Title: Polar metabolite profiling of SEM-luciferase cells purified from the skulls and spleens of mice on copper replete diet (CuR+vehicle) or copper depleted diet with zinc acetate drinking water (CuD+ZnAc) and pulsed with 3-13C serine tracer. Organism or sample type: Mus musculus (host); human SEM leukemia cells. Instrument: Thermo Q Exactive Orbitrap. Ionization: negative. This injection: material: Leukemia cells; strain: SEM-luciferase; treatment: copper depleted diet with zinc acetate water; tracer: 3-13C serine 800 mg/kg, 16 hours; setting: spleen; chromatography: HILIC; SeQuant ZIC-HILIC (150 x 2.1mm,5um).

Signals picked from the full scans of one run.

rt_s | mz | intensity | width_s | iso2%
632 | 135.971 | 2.7e5 | 7 | -
632 | 321.028 | 2.0e5 | 12 | -
632 | 161.027 | 1.8e5 | 21 | -
632 | 203.020 | 1.5e5 | 6 | -
633 | 243.015 | 8.7e5 | 12 | -
633 | 368.009 | 6.2e5 | 17 | -
633 | 198.000 | 4.3e5 | 14 | -
633 | 735.985 | 3.6e5 | 16 | -
633 | 299.881 | 2.0e5 | 10 | -
633 | 214.985 | 1.7e5 | 10 | -
633 | 116.007 | 1.5e5 | 24 | -
633 | 142.015 | 1.5e5 | 20 | -
635 | 378.038 | 1.1e6 | 26 | -
635 | 187.025 | 2.7e5 | 44 | -
635 | 100.004 | 2.3e5 | 37 | -
635 | 422.042 | 2.2e5 | 13 | -
635 | 445.064 | 2.1e5 | 14 | -
635 | 141.031 | 1.3e5 | 10 | -
636 | 545.969 | 3.9e5 | 15 | -
636 | 289.116 | 2.3e5 | 10 | -
636 | 229.036 | 2.2e5 | 58 | -
636 | 277.145 | 1.5e5 | 5 | -
637 | 402.996 | 1.6e6 | 16 | -
637 | 424.043 | 3.9e5 | 16 | -
637 | 625.938 | 3.4e5 | 12 | -
637 | 281.464 | 2.2e5 | 17 | -
637 | 493.065 | 2.0e5 | 12 | -
637 | 185.082 | 1.8e5 | 7 | -
637 | 125.036 | 1.8e5 | 26 | -
637 | 417.069 | 1.5e5 | 6 | -
637 | 550.943 | 1.4e5 | 7 | -
638 | 264.474 | 6.5e5 | 15 | -
638 | 362.052 | 4.0e5 | 15 | -
638 | 284.979 | 3.6e5 | 20 | -
638 | 135.051 | 2.3e5 | 29 | -
638 | 298.157 | 1.9e5 | 33 | -
638 | 319.049 | 1.8e5 | 14 | -
638 | 252.491 | 1.6e5 | 9 | -
638 | 128.010 | 1.6e5 | 80 | -
638 | 381.971 | 1.5e5 | 8 | -
638 | 150.002 | 1.1e5 | 10 | -
638 | 757.969 | 1.1e5 | 14 | -
639 | 426.023 | 3.4e6 | 16 | -
639 | 75.009 | 2.7e6 | 24 | -
639 | 309.047 | 1.2e6 | 17 | -
639 | 132.031 | 6.2e5 | 16 | -
639 | 570.966 | 2.6e5 | 16 | -
639 | 241.012 | 1.9e5 | 15 | -
639 | 121.041 | 1.4e5 | 7 | -
639 | 237.078 | 1.3e5 | 24 | -
640 | 362.042 | 1.1e6 | 20 | -
640 | 549.940 | 3.8e5 | 16 | -
640 | 392.905 | 3.7e5 | 20 | -
640 | 197.972 | 2.5e5 | 17 | -
640 | 587.980 | 2.2e5 | 14 | -
640 | 404.000 | 2.1e5 | 12 | -
640 | 405.069 | 1.7e5 | 9 | -
642 | 372.004 | 7.9e5 | 17 | -
642 | 130.023 | 6.5e5 | 57 | -
642 | 182.976 | 3.1e5 | 9 | -
642 | 580.027 | 2.1e5 | 12 | -
642 | 365.995 | 1.9e5 | 9 | -
642 | 323.030 | 1.6e5 | 16 | -
642 | 183.007 | 1.5e5 | 13 | -
642 | 141.997 | 1.3e5 | 6 | -
642 | 154.048 | 1.2e5 | 5 | -
643 | 346.057 | 9.8e5 | 21 | -
643 | 379.089 | 6.9e5 | 69 | -
643 | 267.036 | 5.2e5 | 29 | -
643 | 383.048 | 4.8e5 | 19 | -
643 | 281.052 | 3.0e5 | 15 | -
643 | 394.993 | 2.5e5 | 38 | -
643 | 189.022 | 2.0e5 | 14 | -
643 | 304.997 | 2.0e5 | 23 | -
643 | 181.026 | 1.6e5 | 19 | -
643 | 118.942 | 1.0e5 | 15 | -
643 | 179.020 | 1.0e5 | 6 | -
644 | 390.038 | 8.8e5 | 26 | -
644 | 261.967 | 8.6e5 | 16 | -
644 | 461.059 | 7.8e5 | 15 | -
644 | 353.053 | 3.6e5 | 17 | -
644 | 112.041 | 2.2e5 | 44 | -
644 | 200.998 | 1.9e5 | 13 | -
644 | 215.020 | 1.8e5 | 22 | -
644 | 428.029 | 1.7e5 | 14 | -
644 | 211.002 | 1.7e5 | 23 | -
644 | 112.004 | 1.4e5 | 10 | -
644 | 382.966 | 1.3e5 | 14 | -
645 | 353.010 | 4.0e5 | 16 | -
645 | 313.165 | 1.9e5 | 68 | -
645 | 310.051 | 1.9e5 | 14 | -
646 | 459.907 | 3.5e5 | 48 | -
646 | 197.913 | 2.6e5 | 8 | -
646 | 111.995 | 1.8e5 | 70 | -
646 | 182.994 | 1.7e5 | 20 | -
646 | 277.145 | 1.5e5 | 28 | -
646 | 586.994 | 1.5e5 | 24 | -
646 | 112.999 | 1.3e5 | 12 | -
646 | 249.026 | 1.3e5 | 15 | -
646 | 196.026 | 1.2e5 | 10 | -
